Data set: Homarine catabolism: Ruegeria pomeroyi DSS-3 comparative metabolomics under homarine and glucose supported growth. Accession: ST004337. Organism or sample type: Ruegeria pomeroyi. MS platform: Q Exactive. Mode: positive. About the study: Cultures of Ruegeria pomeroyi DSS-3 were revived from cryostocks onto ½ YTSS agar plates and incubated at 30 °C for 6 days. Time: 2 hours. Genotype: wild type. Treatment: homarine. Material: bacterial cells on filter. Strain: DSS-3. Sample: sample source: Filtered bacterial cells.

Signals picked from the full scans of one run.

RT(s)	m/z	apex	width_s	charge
6	371.101	7.7e6	5	-
6	60.045	7.3e6	3	1
6	84.056	6.3e6	3	-
6	158.027	5.5e6	3	-
6	124.087	1.8e6	3	-
6	85.040	1.7e6	3	-
6	126.066	1.7e6	3	-
6	98.072	1.6e6	3	-
6	99.056	1.2e6	3	-
6	212.074	8.0e5	3	-
6	95.050	6.4e5	3	-
6	81.045	5.4e5	3	-
6	77.039	4.3e5	5	-
6	68.050	3.0e5	4	-
6	72.045	2.1e5	3	-
6	105.045	2.1e5	4	-
7	214.090	5.7e7	3	1
7	231.116	2.9e6	3	1
7	141.001	1.8e6	3	-
7	91.055	8.7e5	3	-
7	112.051	5.5e5	10	-
7	113.071	5.0e5	7	-
7	123.079	4.1e5	4	-
7	101.060	3.4e5	5	-
7	76.040	3.1e5	4	-
7	86.061	2.5e5	10	-
7	219.048	2.3e5	3	-
7	102.092	2.3e5	29	-
7	228.069	2.1e5	7	-
8	74.097	4.1e7	3	-
8	73.077	9.7e5	3	-
8	111.092	7.6e5	4	-
8	118.065	7.2e5	17	-
8	88.076	6.6e5	33	1
8	72.082	4.4e5	11	-
8	113.108	4.1e5	4	-
8	114.092	3.6e5	16	-
8	97.077	3.2e5	5	-
8	110.072	2.9e5	4	-
8	126.103	2.9e5	5	-
8	112.087	2.6e5	5	-
8	100.051	2.6e5	10	-
8	87.092	2.4e5	4	-
8	111.056	2.3e5	7	-
8	128.082	2.0e5	4	-
8	89.035	2.0e5	7	-
9	114.067	7.8e5	6	1
9	101.071	7.7e5	7	1
9	87.056	7.7e5	7	-
9	338.342	5.9e5	7	1
9	90.092	5.3e5	7	-
9	339.264	4.9e5	14	1
9	284.197	4.6e5	19	1
9	73.040	4.2e5	15	-
9	75.056	3.1e5	9	-
9	102.067	2.4e5	12	-
10	61.040	3.5e5	13	-
12	88.051	2.0e5	50	-
13	80.050	4.5e5	19	1
18	91.051	2.3e5	60	-
25	118.065	3.2e5	6	-
31	92.037	9.2e5	65	-
36	118.065	3.2e5	9	-
44	114.092	2.2e5	30	-
49	118.065	3.2e5	15	-
63	118.065	2.9e5	8	-
67	104.071	1.3e6	75	-
71	426.215	2.4e5	7	-
72	788.573	2.5e5	10	-
72	541.291	2.3e5	10	2
73	790.589	6.2e5	8	1
73	712.338	4.2e5	9	1
73	433.332	2.9e5	7	2
74	640.318	9.5e6	11	1
74	816.423	2.9e6	10	1
74	622.307	1.4e6	11	1
74	732.547	8.9e5	10	1
74	730.532	4.4e5	9	1
74	462.354	4.4e5	7	2
74	612.323	3.1e5	10	-
74	848.632	3.0e5	10	1
74	453.238	2.7e5	8	2
74	528.374	2.4e5	10	-
75	609.323	2.0e6	11	1
75	417.228	1.8e6	10	2
75	616.463	1.6e6	12	1
75	674.505	1.2e6	10	1
75	300.199	4.4e5	9	2
75	762.413	4.1e5	10	-
75	491.374	2.9e5	11	2
75	542.390	2.3e5	12	-
76	498.364	1.1e6	17	-
76	92.037	8.9e5	6	-
76	614.447	6.8e5	13	1
76	596.327	5.5e5	13	1
76	672.490	5.4e5	10	1
76	556.297	4.7e5	15	-
76	512.380	2.8e5	10	-
76	390.223	2.7e5	10	-
77	568.297	1.4e8	15	1
77	558.422	1.9e6	15	1
77	524.271	1.8e6	17	1
77	556.406	1.1e6	12	1
77	573.251	5.5e5	12	1
77	584.292	4.4e5	16	-
77	540.302	2.3e5	13	-
77	496.348	2.1e5	16	-
78	480.244	3.6e5	15	-
79	586.271	3.5e6	15	1
79	500.380	2.6e6	17	1
79	436.218	1.2e6	20	1
79	464.213	1.0e6	17	1
79	496.275	8.4e5	18	1
79	499.368	4.2e5	12	-
79	484.348	3.5e5	14	1
79	426.306	3.4e5	19	-
79	424.290	2.7e5	17	-
79	698.359	2.6e5	13	-
79	178.159	2.4e5	465	-
79	438.306	2.3e5	21	-
80	454.338	8.8e5	16	1
80	470.333	3.5e5	16	1
80	450.234	2.6e5	17	-
80	394.244	2.5e5	15	-
82	408.223	4.1e6	20	-
82	452.249	2.1e6	19	1
82	433.219	4.7e5	18	1
83	440.322	1.5e6	20	1
83	366.249	4.1e5	18	-
83	95.025	2.2e5	162	-
84	392.191	1.1e7	20	1
84	396.296	2.0e6	20	1
84	409.226	8.3e5	20	1
84	410.166	3.9e5	8	-
84	412.291	3.4e5	20	1
84	380.264	3.1e5	21	-
84	123.100	3.1e5	109	-
84	456.317	2.3e5	9	-
84	352.233	2.1e5	18	-
85	514.286	5.7e6	20	1
85	364.197	3.4e6	18	1
85	442.338	2.6e6	21	1
85	361.197	9.5e5	14	1
85	586.306	5.9e5	20	1
85	426.198	2.9e5	10	-
86	243.183	3.8e5	22	2
86	470.260	2.9e5	16	-
86	382.171	2.2e5	10	-
87	382.280	1.8e6	19	1
87	338.145	1.5e6	7	1
87	348.202	6.2e5	14	-
87	588.286	5.1e5	21	-
87	367.269	4.6e5	19	-
88	320.170	3.9e7	17	1
88	368.263	3.1e5	21	-
88	410.203	2.1e5	12	-
89	338.254	3.4e6	19	1
89	384.296	2.4e6	18	1
89	338.217	1.1e6	15	1
89	343.100	4.5e5	8	-
89	322.222	2.8e5	19	-
89	308.243	2.5e5	21	-
90	336.165	2.3e5	18	-
90	530.280	2.2e5	19	-
90	290.160	2.1e5	17	-
91	324.202	1.4e6	15	1
91	303.144	8.0e5	19	-
92	223.097	2.1e5	22	-
93	324.238	1.5e6	16	1
93	316.212	1.5e6	18	1
93	308.170	2.5e5	17	-
94	309.227	7.6e5	16	1
94	350.217	3.6e5	13	-
94	398.275	2.3e5	17	-
94	293.138	2.0e5	20	-
95	338.181	2.9e6	9	1
95	149.023	5.0e5	23	-
95	177.055	2.1e5	19	-
95	287.149	9.5e5	13	-
95	326.254	4.1e5	17	1
95	327.142	3.3e5	13	1
96	99.045	2.2e6	20	1
96	230.175	5.4e5	14	1
96	60.065	3.4e5	111	-
96	229.107	3.0e5	14	-
96	340.233	2.1e5	18	-
97	249.133	2.6e6	11	1
97	228.196	4.3e5	29	-
97	199.181	3.1e5	14	-
98	266.160	4.6e6	12	1
98	322.186	9.3e5	14	1
98	220.146	7.3e5	17	1
98	251.185	4.4e5	12	1
98	460.275	2.5e5	14	1
99	217.107	2.7e5	11	-
99	211.097	2.0e5	13	-
100	294.155	8.2e5	8	1
100	163.133	6.4e5	14	1
100	118.065	5.0e5	50	1
100	200.165	2.3e5	15	-
